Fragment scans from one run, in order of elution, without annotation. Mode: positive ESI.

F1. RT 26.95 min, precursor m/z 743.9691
184.026 [100] 185.032 [15] 454.792 [6] 469.720 [4] 496.787 [8] 511.932 [15] 539.043 [14] 603.508 [5] 620.689 [7] 621.044 [5]

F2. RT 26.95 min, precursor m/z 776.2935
86.099 [5] 147.015 [5] 184.060 [100] 185.036 [20] 185.988 [8] 387.351 [27] 390.350 [9] 571.640 [3] 593.636 [8] 717.530 [3]

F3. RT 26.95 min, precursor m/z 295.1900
56.970 [6] 73.012 [13] 91.020 [33] 221.090 [3] 225.046 [100] 226.995 [14] 228.964 [2]

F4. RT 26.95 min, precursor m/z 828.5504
74.066 [3] 86.029 [14] 146.875 [8] 184.080 [100] 185.073 [5] 504.322 [6] 623.646 [5] 645.479 [58] 648.982 [3] 769.508 [13]

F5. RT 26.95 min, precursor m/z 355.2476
56.916 [14] 73.085 [64] 91.023 [60] 95.066 [5] 149.073 [5] 249.176 [11] 267.255 [7] 268.982 [16] 277.107 [7] 284.920 [100]

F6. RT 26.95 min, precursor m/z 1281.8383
184.094 [100] 282.340 [10] 485.678 [6] 496.243 [11] 603.617 [9] 648.663 [27] 666.835 [6] 786.640 [6] 839.432 [6] 910.473 [9]

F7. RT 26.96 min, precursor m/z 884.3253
86.056 [43] 124.894 [70] 184.067 [94] 282.025 [70] 284.101 [37] 307.978 [61] 502.373 [100] 504.731 [36] 506.333 [92] 701.562 [92]

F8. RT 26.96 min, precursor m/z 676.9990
354.664 [35] 382.829 [62] 398.797 [13] 424.717 [51] 439.816 [33] 466.865 [67] 508.929 [78] 523.762 [26] 524.125 [19] 550.987 [100]

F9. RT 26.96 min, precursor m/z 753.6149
184.074 [100] 184.976 [20] 314.302 [43] 395.047 [9]

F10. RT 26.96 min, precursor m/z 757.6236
184.006 [100] 496.426 [3]

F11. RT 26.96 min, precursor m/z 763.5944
184.082 [100] 185.096 [37] 186.077 [26] 187.060 [4] 316.362 [2]

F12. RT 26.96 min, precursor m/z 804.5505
142.070 [14] 146.931 [16] 184.068 [26] 495.329 [81] 551.355 [100] 607.473 [82] 621.570 [66] 663.471 [35] 745.553 [25] 804.542 [12]

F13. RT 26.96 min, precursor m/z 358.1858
54.990 [9] 56.904 [5] 81.093 [6] 90.973 [5] 99.053 [100] 100.086 [50] 226.051 [5] 229.050 [5] 270.143 [14] 341.193 [8]

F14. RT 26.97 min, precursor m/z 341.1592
54.966 [17] 57.004 [15] 71.101 [10] 73.068 [100] 81.009 [7] 83.105 [7] 85.039 [5] 91.117 [88] 99.036 [100] 324.999 [33]

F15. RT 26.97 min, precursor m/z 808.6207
147.052 [31] 184.052 [100] 185.041 [2] 465.297 [2] 603.614 [23] 625.630 [71] 749.560 [32]

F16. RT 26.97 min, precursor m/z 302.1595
54.917 [10] 66.971 [2] 80.958 [3] 99.042 [100] 101.950 [4] 123.020 [6] 141.143 [5] 163.214 [3] 202.041 [3] 213.143 [13]

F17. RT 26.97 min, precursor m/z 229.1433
54.925 [12] 69.047 [27] 82.992 [7] 95.059 [7] 100.087 [100] 108.060 [7] 114.032 [20] 115.072 [11] 122.963 [6] 150.966 [7]

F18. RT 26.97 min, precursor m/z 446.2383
57.021 [26] 73.030 [24] 91.067 [32] 99.091 [100] 149.017 [35] 167.142 [22] 203.174 [45] 204.123 [31] 240.096 [33] 360.070 [87]

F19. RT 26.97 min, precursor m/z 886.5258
85.988 [26] 184.033 [93] 267.986 [100] 283.991 [90] 322.003 [38] 363.183 [22] 506.227 [34] 516.305 [23] 603.700 [77] 703.354 [21]

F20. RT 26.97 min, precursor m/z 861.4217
86.989 [13] 102.083 [22] 184.084 [100] 267.978 [8] 269.209 [8] 284.104 [11] 502.198 [9] 576.417 [8] 578.531 [9] 678.543 [34]

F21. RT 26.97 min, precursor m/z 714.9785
184.111 [31] 381.320 [21] 383.902 [36] 425.862 [59] 467.818 [59] 482.892 [36] 509.949 [100] 513.758 [27] 563.786 [29] 577.948 [43]

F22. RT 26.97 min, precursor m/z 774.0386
86.040 [8] 184.054 [100] 185.073 [9] 221.058 [6] 269.256 [7] 314.230 [13] 315.278 [24] 316.306 [18] 649.606 [25] 756.285 [9]

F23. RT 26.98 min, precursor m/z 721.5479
81.027 [6] 146.949 [15] 184.001 [44] 185.104 [6] 265.146 [3] 575.615 [10] 578.617 [20] 579.483 [17] 580.602 [100] 597.600 [38]

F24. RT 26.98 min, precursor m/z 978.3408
82.897 [6] 86.102 [10] 164.974 [9] 314.287 [35] 383.739 [6] 507.837 [15] 534.322 [7] 760.305 [100] 890.458 [8] 928.274 [7]

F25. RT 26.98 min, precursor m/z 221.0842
56.974 [8] 73.060 [22] 74.985 [10] 91.038 [21] 93.044 [13] 109.127 [5] 121.149 [5] 149.059 [100] 177.013 [7] 209.053 [6]

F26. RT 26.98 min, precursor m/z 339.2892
56.961 [35] 69.023 [33] 81.089 [25] 83.073 [42] 95.078 [34] 109.105 [22] 111.126 [19] 135.159 [20] 283.208 [28] 339.290 [100]

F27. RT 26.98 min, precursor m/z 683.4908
497.291 [23] 498.264 [44] 552.385 [21] 553.459 [46] 554.320 [61] 554.723 [13] 609.302 [17] 610.355 [100] 666.432 [68] 683.499 [25]

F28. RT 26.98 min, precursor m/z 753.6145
184.070 [100] 185.025 [28] 186.032 [12] 314.320 [14] 315.314 [25] 395.027 [6] 396.003 [2] 570.615 [8]

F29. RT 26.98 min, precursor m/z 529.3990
102.124 [4] 104.102 [72] 184.073 [100] 219.144 [2] 258.005 [2] 511.447 [19]

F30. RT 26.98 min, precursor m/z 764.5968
102.118 [79] 184.053 [100] 185.094 [44] 186.061 [41] 187.065 [12] 495.233 [10] 551.338 [12] 607.443 [14] 623.558 [11] 705.497 [10]

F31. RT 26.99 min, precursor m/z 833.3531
73.980 [7] 86.069 [14] 146.973 [20] 184.077 [39] 184.979 [6] 341.407 [3] 628.572 [9] 649.611 [14] 650.648 [100] 774.531 [38]

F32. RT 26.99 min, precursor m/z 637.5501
81.091 [13] 83.046 [11] 95.097 [12] 337.297 [35] 338.286 [75] 339.339 [100] 340.232 [48] 525.237 [29] 581.309 [52] 602.547 [55]

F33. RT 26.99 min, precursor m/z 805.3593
183.978 [35] 495.323 [26] 496.297 [39] 551.352 [22] 552.303 [41] 607.460 [15] 608.420 [45] 622.501 [100] 664.521 [20] 746.610 [42]

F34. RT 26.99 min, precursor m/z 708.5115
184.121 [73] 185.096 [16] 186.047 [10] 439.250 [16] 495.372 [65] 551.365 [96] 607.418 [100] 663.152 [4] 663.499 [35] 663.897 [4]

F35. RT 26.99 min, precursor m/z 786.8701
87.063 [5] 98.117 [2] 99.001 [3] 126.066 [2] 183.947 [100] 502.437 [5] 506.459 [5] 524.441 [10] 603.656 [5]

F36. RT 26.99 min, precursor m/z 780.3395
86.054 [13] 146.892 [22] 184.020 [100] 575.574 [15] 597.503 [47] 721.539 [23] 763.310 [4]

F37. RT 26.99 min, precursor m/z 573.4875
66.986 [44] 69.055 [34] 78.991 [19] 81.079 [46] 83.078 [40] 95.078 [68] 109.113 [29] 123.163 [22] 336.347 [23] 556.655 [100]

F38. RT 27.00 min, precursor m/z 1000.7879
146.993 [32] 184.121 [21] 495.229 [100] 551.178 [49] 551.487 [44] 607.304 [31] 663.440 [62] 685.272 [22] 858.800 [18] 890.598 [19]

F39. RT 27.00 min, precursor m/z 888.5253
86.091 [11] 125.021 [6] 184.074 [100] 241.969 [15] 285.927 [16] 502.384 [26] 506.475 [16] 562.294 [5] 628.640 [14] 888.526 [5]

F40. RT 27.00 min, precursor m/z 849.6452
125.028 [3] 184.084 [100] 185.034 [25] 186.076 [12] 666.451 [2] 849.649 [4]

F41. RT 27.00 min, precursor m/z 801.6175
86.067 [4] 184.077 [100] 184.981 [17] 186.024 [5] 198.101 [13]

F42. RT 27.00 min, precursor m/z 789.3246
86.119 [5] 87.083 [2] 184.161 [100] 185.056 [39] 186.039 [26] 187.052 [4]

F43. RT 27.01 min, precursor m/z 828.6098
86.068 [12] 125.051 [3] 147.001 [12] 184.102 [100] 184.984 [8] 623.488 [7] 645.566 [51] 646.084 [3] 769.496 [21] 828.614 [11]

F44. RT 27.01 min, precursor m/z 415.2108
73.040 [5] 91.081 [4] 111.102 [5] 119.087 [100] 120.069 [53] 123.090 [4] 129.077 [4] 216.123 [4] 344.940 [3] 345.828 [5]

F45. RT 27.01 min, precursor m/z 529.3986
86.032 [8] 102.130 [4] 104.092 [80] 105.051 [17] 184.066 [100] 185.120 [29] 236.143 [5] 264.295 [13] 369.194 [14] 512.450 [19]

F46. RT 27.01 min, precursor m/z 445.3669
73.056 [29] 91.035 [24] 139.114 [19] 149.078 [34] 167.003 [20] 185.148 [23] 203.116 [77] 204.077 [48] 341.057 [19] 358.943 [100]

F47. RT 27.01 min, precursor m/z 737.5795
184.102 [100] 185.026 [13] 186.011 [9] 495.275 [11] 496.357 [29] 551.349 [12] 552.405 [31] 608.400 [38] 613.530 [9] 664.472 [17]

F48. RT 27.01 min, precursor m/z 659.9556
381.665 [35] 409.754 [49] 451.717 [58] 466.660 [52] 467.170 [25] 493.971 [60] 508.853 [80] 535.832 [100] 536.211 [32] 617.838 [88]

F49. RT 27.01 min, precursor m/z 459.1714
148.920 [55] 158.985 [98] 167.070 [36] 221.050 [38] 225.011 [64] 226.100 [59] 239.114 [48] 240.034 [47] 300.003 [51] 383.321 [100]

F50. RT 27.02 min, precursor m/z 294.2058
57.060 [27] 123.077 [7] 123.996 [7] 161.060 [38] 164.998 [16] 171.149 [6] 174.889 [6] 203.082 [32] 221.111 [100] 238.030 [9]

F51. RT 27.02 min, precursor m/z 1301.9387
104.108 [5] 183.972 [11] 359.342 [10] 578.931 [5] 635.997 [7] 639.371 [15] 639.717 [6] 685.499 [100] 721.616 [6] 732.128 [6]

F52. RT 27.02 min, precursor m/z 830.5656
86.009 [9] 146.994 [6] 184.114 [11] 648.613 [100] 772.642 [39]

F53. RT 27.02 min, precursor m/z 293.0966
56.990 [10] 58.970 [10] 71.036 [7] 81.042 [7] 101.071 [72] 108.895 [8] 123.054 [100] 148.992 [30] 177.190 [7] 196.985 [13]

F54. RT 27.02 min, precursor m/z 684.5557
355.110 [63] 358.958 [60] 363.318 [100] 425.457 [39] 429.091 [60] 439.325 [39] 509.531 [42] 569.376 [41] 611.383 [40] 667.456 [54]

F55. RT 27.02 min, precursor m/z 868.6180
86.089 [36] 147.047 [14] 184.043 [51] 268.143 [9] 344.976 [8] 506.340 [17] 663.690 [12] 685.553 [100] 791.517 [9] 809.601 [73]

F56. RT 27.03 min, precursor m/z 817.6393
146.977 [9] 184.046 [100] 185.063 [23] 186.002 [18] 612.579 [4] 634.596 [14] 676.495 [7] 676.834 [5] 758.551 [24] 774.480 [5]

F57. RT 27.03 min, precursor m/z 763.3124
125.052 [2] 184.113 [100] 185.039 [43] 186.047 [30] 187.045 [4] 286.291 [4]

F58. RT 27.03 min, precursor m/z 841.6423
184.006 [100] 185.044 [20] 186.042 [10] 341.269 [15] 551.356 [4] 627.278 [5] 627.629 [57] 658.456 [4] 782.627 [11] 841.630 [9]

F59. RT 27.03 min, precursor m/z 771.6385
184.137 [100] 185.024 [14] 314.334 [11] 341.374 [6] 342.321 [14] 343.309 [11] 344.335 [5] 628.643 [10] 629.556 [7] 630.652 [49]

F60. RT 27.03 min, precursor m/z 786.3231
86.912 [23] 183.196 [7] 183.880 [100] 502.420 [4] 506.470 [3] 524.408 [8] 603.609 [4]

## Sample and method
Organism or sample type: Homo sapiens
Mass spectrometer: Orbitrap Eclipse
Run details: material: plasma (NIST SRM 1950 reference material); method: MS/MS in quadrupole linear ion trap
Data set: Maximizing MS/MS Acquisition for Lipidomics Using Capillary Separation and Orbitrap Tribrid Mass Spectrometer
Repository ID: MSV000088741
